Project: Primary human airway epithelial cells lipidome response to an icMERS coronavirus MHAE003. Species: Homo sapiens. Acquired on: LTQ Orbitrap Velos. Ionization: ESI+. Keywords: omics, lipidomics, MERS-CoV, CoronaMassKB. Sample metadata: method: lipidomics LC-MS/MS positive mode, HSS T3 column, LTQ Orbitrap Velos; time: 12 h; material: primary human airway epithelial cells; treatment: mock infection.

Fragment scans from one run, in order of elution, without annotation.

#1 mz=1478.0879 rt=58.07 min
ms2 <- data.frame(mzs = c(746.835, 753.820, 727.773, 752.837, 726.705, 732.858, 734.869, 744.824, 747.892, 760.936, 745.888, 720.849, 976.187, 759.026, 390.460, 1419.542, 363.410, 733.860),
  intensities = c(999, 916, 829, 800, 679, 616, 601, 481, 403, 396, 379, 326, 290, 290, 270, 227, 200, 197))

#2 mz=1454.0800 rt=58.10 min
ms2 <- data.frame(mzs = c(727.780, 726.831, 728.846, 364.423, 950.192, 951.198, 586.822, 726.172, 949.113, 709.905, 720.905, 587.844, 734.877, 748.698, 585.715, 722.918, 710.879, 721.991),
  intensities = c(999, 647, 566, 384, 251, 200, 126, 101, 70, 59, 54, 54, 50, 47, 42, 38, 36, 35))

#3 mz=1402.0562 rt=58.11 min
ms2 <- data.frame(mzs = c(726.750, 364.384, 676.795, 948.925, 585.786, 899.035, 535.832, 363.407, 746.839, 708.882, 747.826, 744.918, 486.545, 725.387),
  intensities = c(999, 388, 374, 122, 114, 108, 102, 89, 86, 61, 42, 42, 27, 23))

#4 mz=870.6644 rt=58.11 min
ms2 <- data.frame(mzs = c(685.849, 812.927, 852.977, 615.922, 685.107, 808.010, 676.887, 810.963, 184.237, 714.938, 494.737, 783.951, 852.290, 749.770, 561.792, 683.868, 812.129, 686.768),
  intensities = c(999, 286, 140, 68, 54, 46, 45, 39, 39, 35, 33, 32, 29, 26, 25, 24, 24, 24))

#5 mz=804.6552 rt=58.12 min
ms2 <- data.frame(mzs = c(664.826, 620.876, 787.794, 663.761, 606.822, 184.230, 746.872, 749.792, 788.932, 619.742, 745.928, 762.792),
  intensities = c(999, 170, 112, 82, 54, 48, 37, 34, 31, 25, 25, 21))

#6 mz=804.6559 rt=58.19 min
ms2 <- data.frame(mzs = c(663.814, 619.841, 184.123, 786.965, 746.842, 605.697, 788.034, 218.201, 664.928, 770.013, 185.204, 662.745, 500.510),
  intensities = c(999, 267, 115, 110, 69, 64, 44, 39, 35, 33, 29, 22, 21))

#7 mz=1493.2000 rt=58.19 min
ms2 <- data.frame(mzs = c(746.889, 747.851, 760.863, 929.929, 761.876, 745.960, 748.879, 930.939, 1433.635),
  intensities = c(999, 387, 163, 90, 69, 51, 33, 29, 29))

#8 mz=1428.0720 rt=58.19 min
ms2 <- data.frame(mzs = c(726.730, 702.778, 364.379, 949.191, 752.877, 585.536, 676.888, 1410.266, 779.637, 1402.768, 1079.500, 377.299, 684.999, 1335.842, 703.393, 869.682, 1301.928, 692.471),
  intensities = c(999, 618, 438, 248, 135, 118, 101, 72, 66, 55, 47, 47, 41, 41, 39, 38, 32, 31))

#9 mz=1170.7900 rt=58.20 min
ms2 <- data.frame(mzs = c(683.689, 800.776, 1009.092, 775.852, 568.638, 1059.078, 950.075, 947.006, 887.392, 1092.993, 845.742, 666.909, 1130.613, 1156.580, 1153.215, 965.059, 831.976, 502.501),
  intensities = c(999, 887, 822, 704, 562, 537, 525, 491, 488, 463, 448, 439, 428, 421, 397, 381, 370, 362))

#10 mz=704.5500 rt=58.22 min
ms2 <- data.frame(mzs = c(340.292, 341.295, 339.288, 314.276, 184.073, 313.273, 315.279, 365.263, 364.260, 366.265, 266.283, 95.085, 267.287, 391.281, 109.101, 135.116, 392.283, 257.248),
  intensities = c(999, 605, 540, 382, 294, 279, 173, 107, 102, 86, 75, 63, 60, 51, 48, 36, 36, 34))

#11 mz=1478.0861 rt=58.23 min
ms2 <- data.frame(mzs = c(752.801, 726.696, 975.027, 390.410, 364.417, 363.376, 611.839, 746.871, 732.786, 734.855, 758.840, 585.713, 744.871, 760.944, 593.859, 708.771, 592.733, 751.807),
  intensities = c(999, 588, 320, 255, 133, 105, 104, 100, 75, 45, 42, 37, 34, 29, 27, 24, 22, 21))

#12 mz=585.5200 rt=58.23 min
ms2 <- data.frame(mzs = c(426.430, 529.379, 473.317, 296.331, 566.587, 380.424, 299.318, 412.414, 427.433, 440.445, 567.592, 454.461, 279.267, 538.555, 510.525, 524.539, 550.592, 468.478),
  intensities = c(999, 914, 703, 515, 443, 380, 378, 367, 281, 207, 206, 178, 145, 127, 116, 112, 110, 109))

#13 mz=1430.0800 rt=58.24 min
ms2 <- data.frame(mzs = c(727.777, 364.363, 703.817, 726.766, 728.827, 702.716, 365.409, 704.804, 363.400, 927.027, 950.157, 951.255, 926.279, 925.021, 586.780, 587.865, 753.714, 390.412),
  intensities = c(999, 659, 556, 544, 525, 458, 318, 289, 167, 154, 151, 136, 127, 126, 97, 95, 89, 84))

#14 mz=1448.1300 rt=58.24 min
ms2 <- data.frame(mzs = c(604.813, 746.797, 603.704, 745.780, 744.875, 605.697, 1357.400, 703.753, 504.397, 969.321, 702.763, 1353.526, 744.077, 704.841, 629.716, 563.842, 812.952, 720.912),
  intensities = c(999, 964, 719, 572, 563, 488, 386, 372, 158, 151, 146, 140, 124, 116, 87, 77, 74, 73))

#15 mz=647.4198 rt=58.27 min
ms2 <- data.frame(mzs = c(591.359, 647.421, 535.295, 479.229, 479.279),
  intensities = c(999, 879, 527, 69, 30))

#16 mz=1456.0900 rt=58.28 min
ms2 <- data.frame(mzs = c(753.822, 754.785, 752.781, 390.432, 703.868, 364.439, 702.829, 704.788, 391.483, 977.155, 976.137, 612.798, 953.098, 611.819, 975.330, 365.398, 563.646, 561.812),
  intensities = c(999, 738, 594, 384, 297, 250, 236, 223, 181, 179, 145, 103, 92, 86, 82, 72, 72, 67))

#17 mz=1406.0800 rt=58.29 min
ms2 <- data.frame(mzs = c(703.765, 702.760, 704.844, 364.386, 365.435, 927.120, 926.063, 562.837, 838.958, 339.405, 561.826, 391.449, 839.905, 953.071, 390.349, 563.779, 340.349, 685.774),
  intensities = c(999, 618, 481, 230, 201, 199, 193, 160, 153, 113, 106, 101, 94, 91, 70, 62, 60, 53))

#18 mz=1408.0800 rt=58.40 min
ms2 <- data.frame(mzs = c(704.762, 703.880, 705.824, 839.960, 703.111, 927.126, 563.846, 928.190, 340.407, 841.040, 562.903, 929.123, 685.900, 342.417, 702.307, 1267.457, 565.838, 564.771),
  intensities = c(999, 914, 790, 393, 252, 229, 211, 199, 194, 190, 188, 140, 133, 100, 96, 90, 87, 80))

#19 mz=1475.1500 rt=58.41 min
ms2 <- data.frame(mzs = c(630.785, 771.873, 631.857, 772.931, 629.820, 632.791, 773.806, 703.839, 770.886, 748.034, 996.093, 1334.398, 746.884, 705.851, 730.454, 702.175, 705.128, 994.890),
  intensities = c(999, 880, 743, 717, 411, 304, 242, 238, 198, 109, 97, 96, 84, 82, 72, 59, 49, 44))

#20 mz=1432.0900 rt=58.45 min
ms2 <- data.frame(mzs = c(729.887, 730.875, 703.827, 728.977, 702.695, 953.028, 704.755, 952.155, 390.450, 588.838, 562.866, 589.922, 1378.271, 587.880, 711.776, 950.657, 726.887, 747.818),
  intensities = c(999, 558, 550, 542, 415, 415, 387, 331, 244, 198, 152, 133, 115, 109, 100, 73, 71, 63))

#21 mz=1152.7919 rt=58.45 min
ms2 <- data.frame(mzs = c(666.968, 498.606, 1094.880, 1135.397, 664.964, 568.847, 550.546, 829.031, 991.456, 1134.685, 552.780, 769.174, 503.431, 1021.191, 443.848, 632.783, 566.793, 551.802),
  intensities = c(999, 689, 550, 549, 480, 402, 363, 358, 349, 330, 313, 256, 245, 228, 199, 181, 177, 166))

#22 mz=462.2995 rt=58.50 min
ms2 <- data.frame(mzs = c(419.465, 444.671, 418.820, 445.417, 420.326, 137.179, 125.149, 121.092, 110.992, 404.688, 430.677, 417.799, 154.990),
  intensities = c(999, 324, 86, 81, 52, 35, 34, 28, 27, 27, 26, 23, 23))

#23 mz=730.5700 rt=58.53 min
ms2 <- data.frame(mzs = c(391.455, 390.703, 711.875, 339.672, 392.456, 712.777, 711.065, 588.781),
  intensities = c(999, 953, 365, 365, 315, 159, 34, 21))

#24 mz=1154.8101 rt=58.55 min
ms2 <- data.frame(mzs = c(992.991, 668.872, 1137.343, 667.028, 667.870, 1043.370, 1099.119, 552.612, 1138.451, 498.562, 593.734, 794.975, 499.719, 1136.571, 1098.191, 829.956, 831.857, 1042.633),
  intensities = c(999, 573, 392, 302, 284, 246, 172, 161, 158, 128, 127, 127, 120, 109, 109, 103, 102, 98))

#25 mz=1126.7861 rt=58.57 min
ms2 <- data.frame(mzs = c(965.089, 1109.031, 640.956, 498.585, 803.013, 540.798, 622.926, 539.669, 1015.292, 566.491, 594.701, 788.646, 1002.618, 934.707, 1095.152, 480.586, 538.622, 1036.464),
  intensities = c(999, 998, 770, 370, 296, 171, 137, 133, 125, 121, 94, 73, 67, 67, 65, 63, 59, 58))

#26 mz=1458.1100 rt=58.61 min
ms2 <- data.frame(mzs = c(729.777, 728.904, 730.782, 390.423, 978.216, 391.404, 979.086, 977.208, 588.787, 587.847, 728.008, 589.776, 392.455, 711.839, 710.844, 462.438, 713.001, 976.568),
  intensities = c(999, 638, 595, 519, 301, 244, 230, 138, 114, 78, 72, 64, 61, 58, 44, 28, 26, 24))

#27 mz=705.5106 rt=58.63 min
ms2 <- data.frame(mzs = c(564.760, 565.738, 366.386, 365.424, 687.815, 364.332, 184.175, 649.770, 661.755, 563.772, 688.903, 650.730, 647.791, 648.794, 394.459, 395.475, 607.930, 391.468),
  intensities = c(999, 823, 572, 544, 324, 269, 248, 149, 143, 138, 95, 73, 70, 68, 50, 40, 25, 22))

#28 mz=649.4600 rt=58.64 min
ms2 <- data.frame(mzs = c(537.342, 300.289, 536.336, 593.403, 282.279, 264.268, 481.244, 265.254, 592.400, 630.616, 301.292, 283.282, 631.617, 535.334, 495.262, 480.275, 349.345, 649.465),
  intensities = c(999, 476, 466, 446, 323, 295, 128, 125, 101, 94, 87, 66, 61, 52, 41, 34, 33, 31))

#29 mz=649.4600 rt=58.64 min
ms2 <- data.frame(mzs = c(593.616, 592.675, 537.577, 594.271, 536.563, 630.865, 631.898, 591.718),
  intensities = c(999, 266, 75, 51, 35, 29, 27, 24))

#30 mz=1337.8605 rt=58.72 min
ms2 <- data.frame(mzs = c(772.984, 763.314, 771.967, 566.866, 1320.152, 770.854, 773.977, 1116.997, 1293.005, 1064.002, 612.836, 1134.493, 568.822, 972.069, 1133.837, 1284.335, 734.830, 751.636),
  intensities = c(999, 128, 116, 93, 88, 74, 70, 65, 58, 56, 55, 52, 51, 51, 48, 48, 47, 46))

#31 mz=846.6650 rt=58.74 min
ms2 <- data.frame(mzs = c(661.880, 788.923, 828.923, 659.958, 660.858, 705.917, 562.227, 786.871, 830.126, 587.730, 728.858, 775.167),
  intensities = c(999, 626, 140, 128, 119, 65, 47, 33, 31, 30, 26, 23))

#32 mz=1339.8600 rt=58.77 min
ms2 <- data.frame(mzs = c(772.900, 774.053, 774.954, 567.682, 526.614, 1333.072, 770.776, 1074.914, 1082.790, 1322.432, 670.507, 1246.906, 483.259, 1228.627, 449.199, 680.561, 383.698, 1149.218),
  intensities = c(999, 644, 274, 230, 73, 72, 72, 55, 55, 50, 50, 41, 40, 40, 38, 35, 34, 33))

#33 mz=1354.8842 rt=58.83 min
ms2 <- data.frame(mzs = c(788.920, 789.896, 566.812, 770.982, 567.859, 787.928),
  intensities = c(999, 272, 126, 80, 31, 21))

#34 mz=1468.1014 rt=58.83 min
ms2 <- data.frame(mzs = c(740.755, 728.766, 377.396, 364.451, 587.629, 390.481, 951.217, 747.962, 599.784, 722.879, 746.938, 721.947, 989.214, 1425.470, 748.950, 813.127, 813.870, 761.693),
  intensities = c(999, 414, 174, 158, 129, 120, 110, 93, 86, 74, 66, 57, 57, 50, 47, 47, 42, 40))

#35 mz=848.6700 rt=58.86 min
ms2 <- data.frame(mzs = c(789.736, 184.084, 831.040, 790.879, 663.769, 763.916, 246.205, 479.583, 807.049, 813.042, 829.958, 262.171, 791.701, 554.678, 792.994, 831.957, 661.689, 659.864),
  intensities = c(999, 934, 730, 676, 384, 226, 208, 207, 170, 153, 146, 144, 126, 121, 116, 111, 103, 95))

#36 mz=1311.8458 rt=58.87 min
ms2 <- data.frame(mzs = c(746.889, 566.795, 1055.937, 789.046, 744.876, 772.914, 1153.247, 1198.984, 773.821, 1112.082, 1280.152, 745.818, 1293.882, 309.387, 1220.669, 653.680, 671.795, 1225.079),
  intensities = c(999, 215, 109, 97, 93, 55, 49, 44, 39, 39, 39, 38, 36, 33, 29, 29, 26, 26))

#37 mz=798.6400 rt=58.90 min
ms2 <- data.frame(mzs = c(657.793, 184.142, 656.841, 655.823, 185.168),
  intensities = c(999, 852, 124, 51, 21))

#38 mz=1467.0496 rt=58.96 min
ms2 <- data.frame(mzs = c(747.015, 735.026, 745.429, 720.877, 812.983, 1407.154, 752.352, 788.941, 401.685, 1155.908, 1354.070, 1454.487, 761.873, 774.067, 721.716, 1368.567, 814.047, 655.461),
  intensities = c(999, 758, 734, 666, 616, 542, 355, 317, 284, 253, 238, 225, 221, 219, 216, 210, 195, 178))

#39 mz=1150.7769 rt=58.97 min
ms2 <- data.frame(mzs = c(1133.213, 826.959, 664.905, 996.075, 628.879, 1148.668, 1121.523, 1094.942, 574.578, 868.817, 522.475, 646.992, 989.235, 567.133, 1076.094, 1038.340, 768.646, 1051.029),
  intensities = c(999, 523, 488, 474, 255, 235, 222, 212, 204, 199, 186, 181, 164, 149, 140, 139, 135, 123))

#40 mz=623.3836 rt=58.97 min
ms2 <- data.frame(mzs = c(511.260, 455.197, 567.322, 399.135),
  intensities = c(999, 359, 179, 54))

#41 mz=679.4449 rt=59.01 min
ms2 <- data.frame(mzs = c(567.350, 566.346, 511.286, 510.281, 184.073, 139.074, 463.676, 330.673, 163.164, 644.943, 151.842, 388.447, 112.925),
  intensities = c(999, 454, 266, 172, 155, 78, 57, 55, 54, 52, 50, 50, 48))

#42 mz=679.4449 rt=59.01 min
ms2 <- data.frame(mzs = c(623.609, 622.559, 661.976, 567.654, 538.819, 663.011, 566.612, 661.140, 634.903, 633.933, 624.464, 619.854, 434.694, 620.936),
  intensities = c(999, 743, 147, 110, 98, 64, 62, 54, 42, 35, 32, 23, 22, 21))

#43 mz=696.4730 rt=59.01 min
ms2 <- data.frame(mzs = c(679.006, 679.769, 639.839, 677.970, 623.651, 640.756, 551.755, 638.917, 607.007, 661.963, 607.957, 680.500, 453.293, 650.984, 653.780, 620.913, 649.926, 584.756),
  intensities = c(999, 822, 217, 213, 202, 146, 92, 86, 73, 65, 54, 54, 53, 51, 51, 46, 43, 42))

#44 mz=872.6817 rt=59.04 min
ms2 <- data.frame(mzs = c(687.887, 814.938, 854.897, 760.029, 184.144, 813.839, 685.988, 742.836, 751.870, 686.789, 854.038, 774.794, 561.738, 812.936, 588.399, 617.619, 759.401, 589.529),
  intensities = c(999, 841, 243, 168, 120, 111, 103, 97, 95, 89, 76, 75, 73, 67, 65, 58, 49, 49))

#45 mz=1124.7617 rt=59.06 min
ms2 <- data.frame(mzs = c(538.663, 1107.211, 528.528, 963.046, 547.714, 649.187, 519.495, 1024.621, 708.314, 549.362, 617.498, 460.476, 611.913, 387.797, 479.383, 1012.946, 458.730, 873.931),
  intensities = c(999, 355, 294, 222, 164, 150, 139, 134, 109, 107, 94, 91, 85, 79, 74, 66, 63, 62))

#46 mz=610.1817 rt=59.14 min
ms2 <- data.frame(mzs = c(355.069, 285.009, 221.084, 299.061, 149.045, 239.094, 281.051, 400.984, 418.995, 415.036, 167.055, 344.976, 225.043, 266.998, 268.978, 373.080),
  intensities = c(999, 477, 321, 286, 235, 212, 160, 138, 117, 107, 89, 86, 38, 24, 23, 22))

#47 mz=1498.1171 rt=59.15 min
ms2 <- data.frame(mzs = c(629.787, 770.786, 728.779, 993.076, 390.433, 1019.198, 587.831, 364.407, 655.845, 771.774, 727.830),
  intensities = c(999, 783, 366, 92, 67, 53, 39, 39, 23, 23, 22))

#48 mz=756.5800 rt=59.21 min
ms2 <- data.frame(mzs = c(366.307, 367.310, 184.072, 365.304, 391.279, 390.277, 392.279, 568.595, 292.298, 224.128, 163.887, 425.367, 148.983, 124.125, 436.961, 206.999, 97.108, 287.703),
  intensities = c(999, 608, 567, 541, 117, 105, 88, 42, 38, 38, 37, 36, 36, 35, 34, 32, 30, 28))

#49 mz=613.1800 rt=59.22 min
ms2 <- data.frame(mzs = c(357.066, 358.067, 356.069, 355.068, 221.084, 149.044, 287.006, 285.009, 286.009, 301.058, 222.084, 300.061, 223.080, 299.061, 239.094, 418.034, 240.095, 403.981),
  intensities = c(999, 970, 802, 343, 308, 298, 285, 253, 250, 221, 201, 175, 167, 162, 160, 158, 145, 142))

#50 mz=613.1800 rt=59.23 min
ms2 <- data.frame(mzs = c(357.206, 358.167, 356.212, 355.210, 580.302, 596.225, 556.635, 221.209, 374.218, 358.783, 373.229, 372.277, 284.153, 418.207, 222.190, 282.146, 595.177, 283.189),
  intensities = c(999, 934, 839, 375, 139, 80, 67, 58, 53, 51, 48, 44, 40, 38, 35, 35, 34, 31))

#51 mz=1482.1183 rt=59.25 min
ms2 <- data.frame(mzs = c(754.778, 755.931, 728.811, 390.433, 729.909, 978.252, 977.091, 614.802, 789.008, 587.939, 1004.157, 613.794, 588.821, 366.736, 1342.419, 756.848, 737.883, 730.769),
  intensities = c(999, 663, 645, 317, 305, 258, 125, 99, 79, 76, 62, 61, 59, 55, 52, 51, 50, 38))

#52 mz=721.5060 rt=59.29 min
ms2 <- data.frame(mzs = c(184.138, 580.722, 185.110, 663.659, 581.792, 676.770, 703.988, 705.259, 579.797, 665.784, 675.801, 677.754, 666.838, 607.428, 186.191, 705.934, 662.063, 483.512),
  intensities = c(999, 558, 304, 214, 212, 90, 74, 72, 66, 61, 39, 36, 35, 29, 29, 27, 24, 22))

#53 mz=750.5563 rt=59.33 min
ms2 <- data.frame(mzs = c(707.729, 663.698, 609.828, 627.846, 386.438, 652.738, 587.798, 607.774, 608.861, 732.847, 186.073, 183.994, 664.638, 412.500, 694.391),
  intensities = c(999, 214, 161, 60, 55, 50, 47, 44, 35, 29, 27, 26, 23, 22, 20))

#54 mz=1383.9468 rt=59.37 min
ms2 <- data.frame(mzs = c(816.023, 817.062, 748.009, 372.399, 568.918, 849.101, 1319.167, 635.680, 1212.386, 743.393, 1216.106, 1237.959, 1054.270, 841.774, 281.087, 1150.608, 311.938, 601.840),
  intensities = c(999, 450, 227, 223, 213, 181, 162, 144, 130, 94, 92, 92, 91, 91, 91, 88, 84, 79))

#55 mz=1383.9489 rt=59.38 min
ms2 <- data.frame(mzs = c(815.902, 816.942, 815.119, 1262.120, 818.023, 1325.887, 1125.175, 948.697, 990.595, 1183.620, 1039.441, 568.526, 956.977, 1056.088, 717.491, 1297.456, 1010.201, 1249.569),
  intensities = c(999, 733, 522, 320, 186, 178, 157, 136, 114, 101, 94, 90, 90, 77, 76, 74, 72, 71))

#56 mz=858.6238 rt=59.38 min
ms2 <- data.frame(mzs = c(673.942, 246.191, 195.149, 839.967, 714.837, 745.001, 603.708, 841.066, 247.203, 674.805, 791.696, 659.827, 470.179, 339.932, 468.702, 746.988, 594.849, 763.351),
  intensities = c(999, 947, 738, 112, 96, 71, 67, 57, 51, 48, 47, 47, 41, 36, 35, 34, 33, 28))

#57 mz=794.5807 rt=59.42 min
ms2 <- data.frame(mzs = c(735.874, 751.912, 653.850, 751.300, 184.175, 777.281, 607.932, 611.860, 671.611, 663.851, 476.908, 554.569, 440.675, 613.932, 758.783, 535.622, 775.949, 652.045),
  intensities = c(999, 610, 503, 400, 307, 198, 190, 169, 125, 123, 103, 102, 93, 85, 78, 76, 70, 64))

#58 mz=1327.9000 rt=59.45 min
ms2 <- data.frame(mzs = c(664.805, 665.828, 495.593, 608.667, 552.661, 551.706, 663.835, 607.923, 496.527, 609.631, 497.566, 553.622, 681.741, 666.667, 439.392, 1230.382, 789.101, 1160.587),
  intensities = c(999, 605, 488, 478, 366, 355, 336, 273, 255, 139, 93, 85, 57, 46, 40, 37, 36, 32))

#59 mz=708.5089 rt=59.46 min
ms2 <- data.frame(mzs = c(551.328, 607.390, 495.264, 663.453, 439.202),
  intensities = c(999, 669, 613, 162, 40))

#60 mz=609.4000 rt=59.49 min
ms2 <- data.frame(mzs = c(553.533, 552.575, 355.205, 497.485, 496.498),
  intensities = c(999, 235, 114, 89, 41))
